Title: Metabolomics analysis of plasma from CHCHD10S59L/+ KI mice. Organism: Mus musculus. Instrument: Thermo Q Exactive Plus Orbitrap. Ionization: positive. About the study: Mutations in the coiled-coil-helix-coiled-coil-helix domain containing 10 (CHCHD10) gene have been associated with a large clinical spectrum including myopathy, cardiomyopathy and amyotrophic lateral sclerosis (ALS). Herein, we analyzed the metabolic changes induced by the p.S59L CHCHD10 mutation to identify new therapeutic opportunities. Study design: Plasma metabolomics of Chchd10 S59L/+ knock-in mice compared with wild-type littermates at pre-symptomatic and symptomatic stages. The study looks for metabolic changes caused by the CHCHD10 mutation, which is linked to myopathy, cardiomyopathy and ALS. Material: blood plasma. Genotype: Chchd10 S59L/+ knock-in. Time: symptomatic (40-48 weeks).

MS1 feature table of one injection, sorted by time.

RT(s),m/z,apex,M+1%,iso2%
868,60.045,4.1e5,-,-
872,240.100,4.7e5,10,-
872,70.066,4.4e5,-,-
876,295.151,6.4e5,15,-
878,129.103,4.2e5,-,-
879,102.092,4.1e5,-,-
879,100.076,4.0e5,6,-
879,256.095,3.8e5,-,-
881,203.151,1.0e6,10,-
883,558.796,5.8e5,65,-
883,74.061,5.5e5,-,-
889,100.076,3.7e5,-,-
889,74.061,5.2e5,-,-
899,141.959,3.8e5,-,-
900,309.166,6.8e5,17,-
901,191.139,3.0e5,-,-
902,203.151,2.1e6,-,-
903,74.061,5.4e5,-,-
903,60.045,5.3e5,-,-
904,124.087,8.8e5,-,-
910,70.066,3.8e5,-,-
911,184.170,3.9e5,-,-
912,125.987,3.7e5,-,-
916,132.066,2.8e5,-,-
923,187.072,1.4e6,9,-
924,70.066,3.7e5,-,-
924,161.129,9.1e5,9,-
928,74.061,4.7e5,-,-
928,60.045,3.8e5,-,-
929,124.087,4.3e5,-,-
933,124.087,3.6e5,-,-
934,60.045,4.1e5,-,-
934,102.092,3.5e5,-,-
937,74.061,5.2e5,-,-
941,494.813,1.2e6,15,-
941,104.108,1.1e6,-,-
941,471.797,7.8e5,-,-
941,223.989,7.6e5,-,-
941,184.986,7.4e5,-,-
941,303.885,6.4e5,-,-
941,488.824,6.0e5,12,-
941,470.813,5.7e5,-,-
941,453.786,5.0e5,-,-
941,100.076,4.4e5,-,-
941,186.957,4.2e5,-,-
941,200.973,4.1e5,-,-
941,512.823,3.8e5,-,-
941,69.046,3.6e5,-,-
941,158.962,2.9e5,-,-
941,113.964,2.9e5,-,-
941,507.846,2.9e5,20,-
941,186.981,2.9e5,-,-
941,299.890,2.9e5,-,-
941,162.113,2.7e5,-,-
941,81.046,2.7e5,-,-
945,83.061,1.7e6,6,-
945,70.066,3.9e5,-,-
946,124.087,3.5e5,-,-
947,60.045,4.0e5,-,-
948,124.087,3.5e5,-,-
952,60.045,3.9e5,-,-
952,147.113,1.4e6,-,-
956,227.114,3.7e5,12,-
957,74.061,5.5e5,-,-
961,188.176,6.2e5,10,-
961,120.102,4.1e5,-,-
961,100.076,3.7e5,8,-
963,141.959,4.0e5,-,-
963,70.066,3.7e5,-,-
968,72.082,3.6e5,-,-
969,104.071,2.8e5,-,-
969,112.076,6.3e5,8,-
970,147.113,3.6e5,-,-
970,60.045,4.3e5,-,-
971,102.092,3.6e5,-,-
971,72.082,3.8e5,-,-
973,141.959,3.7e5,-,-
975,102.092,3.7e5,-,-
978,70.066,3.5e5,-,-
985,336.088,4.5e5,10,-
985,280.093,7.6e5,10,-
985,158.154,4.4e5,-,-
985,184.074,2.8e5,-,-
985,296.067,2.7e5,13,-
986,72.082,3.8e5,-,-
987,70.066,3.8e5,-,-
987,124.087,3.2e5,8,-
989,198.124,1.2e6,11,-
989,154.134,4.1e5,11,-
989,102.092,3.8e5,-,-
995,70.066,3.2e5,-,-
995,132.066,2.7e5,-,-
996,70.066,3.5e5,-,-
998,74.061,5.6e5,-,-
1001,70.066,3.6e5,-,-
1002,141.959,4.0e5,-,-
1004,102.092,3.7e5,-,-
1009,72.082,3.4e5,-,-
1011,74.061,5.3e5,-,-
1016,72.082,3.4e5,-,-
1020,175.145,5.1e5,9,-
1020,74.061,4.7e5,-,-
1022,104.071,2.8e5,-,-
1022,61.041,5.8e5,-,-
1023,70.066,3.7e5,-,-
1028,141.959,4.0e5,-,-
1030,184.074,8.7e5,7,-
1032,74.061,5.5e5,-,-
1032,60.045,4.7e5,-,-
1033,336.658,2.9e5,35,-
1037,70.066,3.5e5,-,-
1037,72.082,3.5e5,-,-
1041,368.233,3.6e5,39,-
1042,453.786,1.7e6,15,-
1042,169.978,9.3e5,-,-
1042,527.851,7.9e5,35,14
1042,116.972,7.2e5,-,-
1042,486.825,6.0e5,18,-
1042,484.829,5.0e5,22,-
1042,114.067,4.9e5,-,-
1042,468.818,4.5e5,-,-
1042,258.111,4.3e5,-,-
1042,466.819,4.2e5,-,-
1042,129.066,4.0e5,-,-
1042,449.791,3.9e5,22,90
1042,98.962,3.1e5,-,-
1042,140.952,3.0e5,-,-
1042,523.856,2.9e5,-,-
1042,165.983,2.7e5,-,-
1042,178.991,2.6e5,-,-
1042,488.824,1.7e6,15,-
1042,512.824,1.4e6,12,-
1042,143.959,1.2e6,-,-
1042,186.957,1.1e6,-,-
1042,508.829,1.1e6,19,32
1042,181.989,8.9e5,-,-
1042,299.890,8.7e5,16,59
1042,140.996,8.5e5,-,-
1042,128.951,7.9e5,-,-
1042,81.046,7.8e5,-,-
1042,144.102,7.7e5,6,-
1042,489.807,7.6e5,-,-
1042,200.973,7.6e5,-,-
1042,170.118,7.2e5,13,-
1042,467.803,7.1e5,20,74
1042,226.013,6.7e5,-,-
1042,196.145,6.6e5,12,-
1042,158.962,6.6e5,-,-
1042,116.082,6.6e5,-,-
1042,113.964,6.5e5,-,-
1042,507.845,6.2e5,21,16
1042,162.113,5.6e5,-,-
1042,161.970,5.5e5,-,-
1042,69.046,5.4e5,-,-
1042,97.040,5.3e5,-,-
1042,99.056,5.3e5,-,-
1042,140.962,5.2e5,-,-
1042,306.893,5.1e5,-,-
1042,182.962,4.8e5,-,-
1042,174.957,4.8e5,-,-
1042,291.013,4.7e5,-,-
1042,168.114,4.7e5,-,-
1042,199.988,4.6e5,-,-
1042,227.983,4.4e5,-,-
1042,293.856,4.3e5,-,-
1042,182.129,4.0e5,-,-
1042,74.072,4.0e5,-,-
1042,145.955,3.9e5,-,-
1042,59.061,3.9e5,-,-
1042,210.161,3.6e5,-,-
1042,113.072,3.5e5,-,-
1042,143.082,3.5e5,-,-
1042,280.869,3.5e5,-,-
1042,142.992,3.5e5,-,-
1042,118.968,3.3e5,-,-
1042,124.087,3.0e5,-,-
1042,145.109,3.0e5,-,-
1042,485.813,2.9e5,-,-
1042,111.056,2.8e5,-,-
1042,345.896,2.8e5,-,-
1042,158.118,2.7e5,-,-
1042,97.077,2.7e5,-,-
1043,151.097,2.7e5,-,-
1044,60.045,4.1e5,-,-
1046,301.889,5.8e5,-,-
1046,306.893,5.3e5,-,-
1046,154.991,3.9e5,-,-
1046,139.988,1.2e6,-,-
1047,70.066,3.6e5,-,-
1052,471.797,3.7e5,-,-
1052,470.813,3.3e5,-,-
1053,303.885,1.4e6,-,-
1053,186.957,6.5e5,-,-
1053,158.962,5.1e5,-,-
1053,200.973,4.6e5,-,-
1053,494.813,4.0e5,17,-
1053,196.145,2.6e5,-,-
1054,361.225,6.9e5,43,-
1055,104.108,1.5e6,4,-
1055,128.951,1.2e6,-,-
1055,223.989,1.2e6,-,-
1055,186.957,1.1e6,-,-
1055,158.962,8.7e5,-,-
1055,116.972,7.3e5,-,-
1055,169.978,6.6e5,-,-
1055,113.964,6.6e5,-,-
1055,200.973,5.8e5,-,-
1055,299.890,5.2e5,-,-
1055,301.889,5.0e5,-,-
1055,306.893,4.8e5,-,-
1055,170.118,4.4e5,-,-
1055,144.102,4.3e5,-,-
1055,280.868,4.0e5,-,-
1055,162.113,3.9e5,-,-
1055,196.145,3.8e5,-,-
1055,199.988,3.7e5,-,-
1055,182.962,3.1e5,-,-
1055,81.046,3.0e5,-,-
1055,118.968,3.0e5,-,-
1055,201.009,2.7e5,-,-
1056,139.988,1.7e6,-,-
1056,143.959,8.0e5,-,-
1056,141.984,7.3e5,-,-
1056,140.996,6.6e5,-,-
1056,161.970,4.9e5,-,-
1056,226.013,3.3e5,-,-
1056,145.955,3.0e5,-,-
1057,470.813,8.3e5,12,-
1057,471.797,8.0e5,12,-
1057,494.813,6.9e5,18,-
1057,488.824,5.8e5,12,-
1057,453.786,4.6e5,16,-
1057,512.824,3.0e5,-,-
1057,484.829,2.8e5,20,-
1060,72.082,4.7e5,-,-
1061,241.130,1.9e6,11,-
1061,102.128,3.0e5,-,-
1065,315.635,5.7e5,30,-
1065,246.182,3.2e5,16,-
1065,470.813,4.0e5,-,-
1066,308.627,3.5e5,36,-
1067,83.061,5.3e5,-,-
1070,125.987,8.8e5,-,-
1070,146.166,6.6e5,-,-
1070,143.997,2.7e5,-,-
1071,139.988,5.5e5,-,-
1071,170.118,5.3e5,11,-
1071,143.959,3.5e5,-,-
1071,325.249,3.1e5,21,-
1071,184.986,8.5e5,4,-
1071,84.960,5.3e5,-,-
1073,167.013,9.2e5,-,-
1073,179.129,3.3e5,16,-
1074,242.114,5.5e5,11,-
1076,113.964,2.8e5,-,-
1077,119.090,8.1e5,-,-
1077,500.840,2.7e5,46,-
1077,83.061,4.3e5,-,-
1077,73.029,2.7e5,-,-
1078,74.061,5.2e5,-,-
1078,141.959,5.1e5,-,-
1079,276.005,2.7e5,-,-
1079,125.987,4.9e5,-,-
1080,60.045,4.4e5,-,-
1080,74.061,4.7e5,-,-
1081,73.029,2.6e5,-,-
1081,102.056,6.6e5,7,-
1082,74.061,5.1e5,-,-
1082,178.091,2.9e5,22,-
1084,60.045,5.4e5,-,-
1085,73.029,2.8e5,-,-
1086,113.964,4.1e5,-,-
1088,102.092,4.6e5,-,-
1090,73.029,2.9e5,-,-
1090,114.055,3.8e5,-,-
1091,74.061,5.4e5,6,-
1092,60.045,5.2e5,-,-
1093,102.092,4.1e5,-,-
1093,72.082,2.8e5,-,-
1094,74.061,4.5e5,-,-
1095,151.626,3.4e5,23,-
1095,73.029,2.9e5,-,-
1097,60.045,5.6e5,-,-
1097,72.082,3.0e5,-,-
1098,74.061,5.3e5,-,-
1098,132.066,4.7e5,-,-
1098,88.040,3.4e5,-,-
1099,74.061,5.0e5,-,-
1100,182.986,1.9e6,5,-
1100,159.969,9.1e5,-,-
1100,113.964,6.4e5,-,-
1101,74.061,5.5e5,-,-
1101,102.092,4.7e5,-,-
1101,84.045,3.8e5,-,-
1101,73.029,2.9e5,-,-
1102,114.055,4.6e5,-,-
1104,74.061,5.5e5,-,-
1104,104.071,3.9e5,-,-
1105,73.029,2.7e5,-,-
1106,113.964,3.6e5,-,-
1106,72.082,2.8e5,-,-
1106,74.061,5.7e5,7,-
1108,132.066,5.2e5,-,-
1109,113.964,3.3e5,-,-
1109,74.061,5.2e5,-,-
1111,88.040,3.8e5,-,-
1112,102.092,4.8e5,-,-
1112,74.061,6.1e5,-,-
1112,72.082,2.9e5,-,-
1113,84.045,4.3e5,7,-
1113,104.071,4.1e5,-,-
1113,73.029,3.1e5,-,-
1114,74.061,5.4e5,-,-
1114,84.045,4.1e5,-,-
1116,102.092,4.4e5,-,-
1116,73.029,3.0e5,-,-
1117,72.082,2.9e5,-,-
1118,74.061,6.0e5,-,-
1118,72.082,3.1e5,-,-
1118,102.056,4.0e5,-,-
1121,60.045,5.6e5,-,-
1121,74.061,5.7e5,-,-
1124,74.061,6.3e5,-,-
1124,81.071,3.3e5,-,-
1124,73.029,3.2e5,-,-
1127,73.029,3.1e5,-,-
1127,102.092,5.1e5,-,-
1127,74.061,7.2e5,-,-
1127,81.071,3.6e5,-,-
1127,178.123,2.8e5,-,-
1129,74.061,6.1e5,-,-
1133,73.029,2.8e5,-,-
1133,72.082,3.2e5,-,-
1134,74.061,6.2e5,-,-
1134,73.029,3.2e5,-,-
1138,74.061,6.5e5,-,-
